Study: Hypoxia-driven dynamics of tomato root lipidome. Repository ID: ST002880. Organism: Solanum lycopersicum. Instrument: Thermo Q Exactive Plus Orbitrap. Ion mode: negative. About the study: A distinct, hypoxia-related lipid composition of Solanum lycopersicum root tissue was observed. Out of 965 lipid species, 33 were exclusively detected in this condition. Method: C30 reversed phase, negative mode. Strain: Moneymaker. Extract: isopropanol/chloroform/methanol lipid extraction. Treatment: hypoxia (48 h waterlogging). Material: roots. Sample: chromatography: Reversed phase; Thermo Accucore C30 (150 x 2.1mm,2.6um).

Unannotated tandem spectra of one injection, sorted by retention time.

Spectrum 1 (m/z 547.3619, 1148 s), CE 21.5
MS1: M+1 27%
short (≤ 10 %): 68.9940	195.0021	340.1197	366.1827
tall (> 30 %): 112.9842

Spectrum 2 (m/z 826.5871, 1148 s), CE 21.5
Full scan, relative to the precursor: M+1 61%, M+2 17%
medium (10–30 %): 100.9321
tall (> 30 %): 115.9193	158.9743

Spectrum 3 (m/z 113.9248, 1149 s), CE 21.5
short (≤ 10 %): 59.0486	97.9298
tall (> 30 %): 68.9942	69.9975	113.9248

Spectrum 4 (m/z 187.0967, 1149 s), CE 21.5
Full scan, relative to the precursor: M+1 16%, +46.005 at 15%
short (≤ 10 %): 83.9623	83.9747	99.9237	113.9249	115.9200
medium (10–30 %): 142.8971	143.8978	158.8916
tall (> 30 %): 125.0957	159.8928	187.0967

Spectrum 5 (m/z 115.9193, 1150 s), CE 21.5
medium (10–30 %): 99.9243
tall (> 30 %): 115.9193

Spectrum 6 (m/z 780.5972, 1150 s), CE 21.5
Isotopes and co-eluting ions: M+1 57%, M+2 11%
medium (10–30 %): 68.9942
tall (> 30 %): 112.9841

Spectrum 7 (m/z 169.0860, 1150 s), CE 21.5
short (≤ 10 %): 95.8763	125.0591	145.8380
medium (10–30 %): 71.0485
tall (> 30 %): 125.0958	169.0860

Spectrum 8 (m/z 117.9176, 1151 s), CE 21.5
short (≤ 10 %): 101.9227
medium (10–30 %): 70.8839	100.9244
tall (> 30 %): 99.9243	117.9178

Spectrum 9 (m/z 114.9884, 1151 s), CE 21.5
short (≤ 10 %): 109.9911	114.9886
medium (10–30 %): 97.9298
tall (> 30 %): 68.9942	99.9242

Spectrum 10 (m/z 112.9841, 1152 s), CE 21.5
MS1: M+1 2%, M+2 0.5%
short (≤ 10 %): 112.9841
tall (> 30 %): 68.9942

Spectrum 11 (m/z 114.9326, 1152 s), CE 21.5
short (≤ 10 %): 97.9297
medium (10–30 %): 68.9942
tall (> 30 %): 99.9243	114.9326

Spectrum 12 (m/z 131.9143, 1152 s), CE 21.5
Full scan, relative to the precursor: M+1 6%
short (≤ 10 %): 100.9319
medium (10–30 %): 71.0442	99.9242
tall (> 30 %): 115.9192

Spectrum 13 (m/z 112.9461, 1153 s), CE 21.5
tall (> 30 %): 68.9942

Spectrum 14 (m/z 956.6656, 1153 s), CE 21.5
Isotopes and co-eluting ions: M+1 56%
short (≤ 10 %): 271.8281	408.9951	551.1396	842.6729
medium (10–30 %): 68.9943
tall (> 30 %): 112.9841

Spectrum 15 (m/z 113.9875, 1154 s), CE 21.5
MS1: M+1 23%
short (≤ 10 %): 59.0486	80.1144
medium (10–30 %): 97.9298	113.9878
tall (> 30 %): 68.9942	69.9975

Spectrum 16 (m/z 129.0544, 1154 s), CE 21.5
tall (> 30 %): 85.0280	99.9240	129.0548

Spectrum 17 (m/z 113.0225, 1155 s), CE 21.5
tall (> 30 %): 68.9942

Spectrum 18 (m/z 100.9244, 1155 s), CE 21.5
short (≤ 10 %): 54.9949
tall (> 30 %): 100.9245

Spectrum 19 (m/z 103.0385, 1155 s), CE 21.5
short (≤ 10 %): 76.0636
medium (10–30 %): 59.0486	100.9244
tall (> 30 %): 57.0330	103.0383

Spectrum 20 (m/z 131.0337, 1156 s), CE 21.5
short (≤ 10 %): 90.9867	113.8900	123.9871
medium (10–30 %): 71.0412	71.0452	85.0642	131.0340
tall (> 30 %): 87.0436	99.9245	113.9249

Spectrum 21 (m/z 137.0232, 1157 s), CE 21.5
tall (> 30 %): 93.0330	93.0442	137.0230

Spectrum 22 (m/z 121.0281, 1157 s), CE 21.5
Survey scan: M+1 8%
short (≤ 10 %): 76.8525	85.4252	92.4745	112.0823
medium (10–30 %): 70.5348
tall (> 30 %): 121.0281

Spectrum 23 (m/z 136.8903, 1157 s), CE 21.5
short (≤ 10 %): 93.0331	93.0444
tall (> 30 %): 136.8905

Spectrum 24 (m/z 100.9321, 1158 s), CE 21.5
short (≤ 10 %): 100.8981
tall (> 30 %): 99.9242	100.9245	100.9321

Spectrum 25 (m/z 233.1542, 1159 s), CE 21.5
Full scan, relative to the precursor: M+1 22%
short (≤ 10 %): 69.0536	128.1619	188.9414	200.9385	201.9403
tall (> 30 %): 69.0577	233.1543

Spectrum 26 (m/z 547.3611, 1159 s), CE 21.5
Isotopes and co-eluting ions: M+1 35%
short (≤ 10 %): 50.9078	68.9942	89.0897	101.0761	118.0322	120.9440	209.2183
tall (> 30 %): 112.9842

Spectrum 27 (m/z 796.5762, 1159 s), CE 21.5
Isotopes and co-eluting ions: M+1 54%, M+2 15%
medium (10–30 %): 100.9321
tall (> 30 %): 115.9193	158.9743

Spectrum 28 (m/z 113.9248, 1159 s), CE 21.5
medium (10–30 %): 97.9296
tall (> 30 %): 68.9942	69.9976	113.9248

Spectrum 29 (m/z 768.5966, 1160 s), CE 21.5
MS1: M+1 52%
short (≤ 10 %): 71.1928	71.1962
medium (10–30 %): 68.9942
tall (> 30 %): 112.9842

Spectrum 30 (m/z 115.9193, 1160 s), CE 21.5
short (≤ 10 %): 70.6196
medium (10–30 %): 99.9242
tall (> 30 %): 115.9193

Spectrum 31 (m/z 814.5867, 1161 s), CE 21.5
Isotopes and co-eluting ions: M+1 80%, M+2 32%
medium (10–30 %): 100.9320
tall (> 30 %): 115.9193	158.9744

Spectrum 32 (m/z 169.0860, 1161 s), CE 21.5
short (≤ 10 %): 59.9891	62.8903	71.0486	89.0286	95.9811
tall (> 30 %): 125.0957	169.0856

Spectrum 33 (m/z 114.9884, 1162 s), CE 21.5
short (≤ 10 %): 97.9891
medium (10–30 %): 97.9299
tall (> 30 %): 68.9942	99.9242

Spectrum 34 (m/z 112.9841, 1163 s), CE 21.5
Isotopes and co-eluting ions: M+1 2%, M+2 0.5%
medium (10–30 %): 112.9841
tall (> 30 %): 68.9942

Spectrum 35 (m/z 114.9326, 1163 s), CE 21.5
short (≤ 10 %): 97.9299
medium (10–30 %): 68.9942
tall (> 30 %): 99.9242	114.9326

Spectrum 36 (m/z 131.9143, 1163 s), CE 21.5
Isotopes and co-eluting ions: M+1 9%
short (≤ 10 %): 100.9320
medium (10–30 %): 99.9242
tall (> 30 %): 115.9193

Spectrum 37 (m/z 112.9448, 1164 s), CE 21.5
tall (> 30 %): 68.9942

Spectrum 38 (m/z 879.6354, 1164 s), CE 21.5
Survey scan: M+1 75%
tall (> 30 %): 219.2792	446.8850	502.0815	550.3073	843.6793

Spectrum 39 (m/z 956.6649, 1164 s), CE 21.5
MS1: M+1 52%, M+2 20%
medium (10–30 %): 68.9942
tall (> 30 %): 112.9841

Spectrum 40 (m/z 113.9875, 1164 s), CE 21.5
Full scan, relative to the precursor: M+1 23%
short (≤ 10 %): 88.0677
medium (10–30 %): 97.9296	113.9876
tall (> 30 %): 68.9942	69.9976

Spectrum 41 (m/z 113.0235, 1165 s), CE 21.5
tall (> 30 %): 68.9942

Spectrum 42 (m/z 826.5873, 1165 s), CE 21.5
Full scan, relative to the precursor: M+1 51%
short (≤ 10 %): 189.0588	200.8562	222.0882	417.1106	747.2988
medium (10–30 %): 100.9321
tall (> 30 %): 115.9194	158.9743

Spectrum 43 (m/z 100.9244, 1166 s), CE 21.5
short (≤ 10 %): 69.9785
tall (> 30 %): 100.9245

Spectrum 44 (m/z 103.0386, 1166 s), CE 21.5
medium (10–30 %): 59.0486	77.0729	100.9242	103.0387
tall (> 30 %): 57.0331

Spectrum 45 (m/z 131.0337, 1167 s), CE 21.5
medium (10–30 %): 85.0643	87.0436	131.0341
tall (> 30 %): 99.9241	113.9247

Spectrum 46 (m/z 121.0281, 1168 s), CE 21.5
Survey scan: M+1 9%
short (≤ 10 %): 58.3005	79.7625	86.9620	96.8894	105.1754
medium (10–30 %): 70.8311
tall (> 30 %): 121.0281

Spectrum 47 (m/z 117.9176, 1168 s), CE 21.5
short (≤ 10 %): 101.9230
medium (10–30 %): 100.9246
tall (> 30 %): 99.9243	117.9177

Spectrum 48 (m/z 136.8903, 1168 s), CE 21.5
short (≤ 10 %): 71.9952	93.0443
medium (10–30 %): 69.0419	93.0332
tall (> 30 %): 69.0460	136.8904

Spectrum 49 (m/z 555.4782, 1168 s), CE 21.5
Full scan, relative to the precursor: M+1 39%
short (≤ 10 %): 153.9024	249.8642	511.4892
tall (> 30 %): 555.4781

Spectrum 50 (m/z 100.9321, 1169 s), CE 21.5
short (≤ 10 %): 70.0015	70.0057	83.9296
tall (> 30 %): 100.9321

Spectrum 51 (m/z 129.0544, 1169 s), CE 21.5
short (≤ 10 %): 112.9700	129.0541
medium (10–30 %): 85.0281
tall (> 30 %): 70.0726

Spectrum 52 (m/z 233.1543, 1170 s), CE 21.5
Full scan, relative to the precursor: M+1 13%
short (≤ 10 %): 83.0486	155.1338	188.9422	200.9396	201.9402
tall (> 30 %): 233.1543

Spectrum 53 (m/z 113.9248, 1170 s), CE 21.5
short (≤ 10 %): 57.0328	59.0486	67.8815	97.9299
tall (> 30 %): 68.9942	69.9975	113.9248

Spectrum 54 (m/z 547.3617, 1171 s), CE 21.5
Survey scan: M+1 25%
short (≤ 10 %): 50.8823	60.6539	68.9943	129.5663	148.5147	202.7553	368.3287
medium (10–30 %): 97.2673	219.3912
tall (> 30 %): 112.9842

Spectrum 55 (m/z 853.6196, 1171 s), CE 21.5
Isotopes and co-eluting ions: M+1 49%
tall (> 30 %): 70.0506	150.0823	158.9737	234.1196	316.3421	358.0574	655.8315

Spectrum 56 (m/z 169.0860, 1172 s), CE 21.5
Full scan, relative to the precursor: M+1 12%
short (≤ 10 %): 71.0487	73.9066	105.8811	115.8398	126.0990
tall (> 30 %): 125.0958	169.0860

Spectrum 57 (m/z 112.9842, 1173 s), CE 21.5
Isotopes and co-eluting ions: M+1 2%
medium (10–30 %): 112.9842
tall (> 30 %): 68.9942

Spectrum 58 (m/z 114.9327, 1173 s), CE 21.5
medium (10–30 %): 97.9299
tall (> 30 %): 68.9942	99.9243	114.9326

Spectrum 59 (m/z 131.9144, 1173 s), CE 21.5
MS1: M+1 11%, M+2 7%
short (≤ 10 %): 100.9322	121.4334
medium (10–30 %): 70.8132	99.9241
tall (> 30 %): 115.9193

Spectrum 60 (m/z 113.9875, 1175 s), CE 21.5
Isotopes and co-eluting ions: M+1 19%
short (≤ 10 %): 57.0532	59.0488	70.9266	97.9298
medium (10–30 %): 70.9228	113.9875
tall (> 30 %): 68.9942	69.9976
